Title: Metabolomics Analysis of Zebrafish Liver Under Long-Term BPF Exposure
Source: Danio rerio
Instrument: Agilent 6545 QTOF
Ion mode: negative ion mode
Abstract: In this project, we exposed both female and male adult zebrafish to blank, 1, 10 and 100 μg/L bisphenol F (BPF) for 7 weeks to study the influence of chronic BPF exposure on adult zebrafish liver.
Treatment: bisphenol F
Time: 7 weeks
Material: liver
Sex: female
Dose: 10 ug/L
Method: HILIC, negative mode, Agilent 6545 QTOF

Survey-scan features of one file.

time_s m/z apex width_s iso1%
59 125.9 4.6e2 9 -
60 269.1 1.4e3 6 -
60 241.2 1.0e3 8 -
60 297.2 4.5e2 6 -
60 607.4 4.2e2 6 -
60 299.3 4.2e2 5 -
61 293.2 1.6e5 5 11
61 429.4 3.3e4 6 24
61 309.2 3.9e3 5 25
61 227.2 2.1e3 9 17
61 535.5 1.7e3 5 -
61 236.1 1.5e3 7 -
61 697.3 1.4e3 5 -
61 536.5 9.6e2 5 -
61 221.2 8.9e2 8 -
61 312.3 6.0e2 5 -
61 415.3 5.2e2 4 -
61 812.5 4.5e2 6 -
62 515.3 6.6e4 7 19
62 790.5 2.5e4 7 36
62 788.5 9.6e3 8 38
62 786.5 4.2e3 6 43
62 336.3 3.6e3 6 24
62 848.6 1.3e3 8 85
62 776.5 9.3e2 7 47
62 814.5 8.8e2 7 48
62 501.3 4.9e2 7 -
63 762.5 3.5e4 7 35
63 764.5 1.2e4 7 33
63 736.5 3.8e3 7 41
63 746.5 1.6e3 7 -
63 199.2 1.4e3 7 -
63 239.1 6.9e2 9 -
63 716.5 5.9e2 6 -
63 239.1 4.6e2 9 -
63 205.2 4.6e2 6 -
63 213.2 4.0e2 7 -
64 894.6 2.7e4 6 34
64 878.6 1.9e3 8 49
64 920.6 1.4e3 8 55
64 918.6 1.3e3 7 44
64 938.6 1.3e3 7 59
64 916.6 1.0e3 8 53
64 940.6 9.6e2 8 50
64 760.5 7.5e2 7 -
65 866.6 2.9e5 7 46
65 892.6 4.0e4 6 40
65 840.5 2.3e4 7 38
65 850.6 1.6e4 7 42
65 890.6 1.6e4 7 43
65 846.6 9.5e3 7 37
65 844.6 9.2e3 7 42
65 842.6 7.8e3 7 34
65 848.6 4.6e3 6 38
65 864.5 4.3e3 7 48
65 876.6 2.5e3 8 37
65 880.6 2.2e3 7 50
65 816.5 1.8e3 10 47
65 824.5 1.7e3 8 45
65 802.6 1.6e3 8 51
65 912.5 1.5e3 8 50
65 874.6 1.2e3 7 44
65 914.6 1.2e3 8 47
65 826.6 9.7e2 7 37
65 834.6 8.1e2 7 53
65 830.6 7.6e2 7 49
65 832.6 5.7e2 7 -
66 820.6 1.1e5 6 36
66 818.6 2.4e4 7 36
66 171.1 9.0e3 6 8
66 804.6 5.8e3 7 42
66 794.6 1.0e3 9 43
66 888.5 8.4e2 9 51
66 828.6 7.7e2 8 51
66 545.3 6.9e2 14 -
66 832.6 4.7e2 5 -
67 157.1 1.9e4 6 8
67 165.0 7.5e2 7 -
68 143.1 1.9e3 3 -
69 183.0 5.4e2 21 -
70 114.9 1.5e3 10 -
70 155.0 4.5e2 28 -
71 531.3 6.9e5 8 26
71 113.0 1.4e4 4 -
71 498.3 4.0e3 7 27
71 529.3 3.5e3 14 28
71 143.1 2.7e3 4 -
71 69.0 2.5e3 4 -
72 763.6 3.4e3 8 46
72 220.1 2.7e3 7 -
73 185.0 1.4e3 7 -
73 115.1 7.4e2 8 -
73 87.0 5.4e2 41 -
74 129.1 1.2e3 5 -
74 333.1 6.5e2 4 -
75 628.3 8.5e3 5 29
75 524.3 5.2e3 5 27
75 129.1 3.0e3 6 -
75 619.3 1.2e3 5 -
75 610.4 8.2e2 4 -
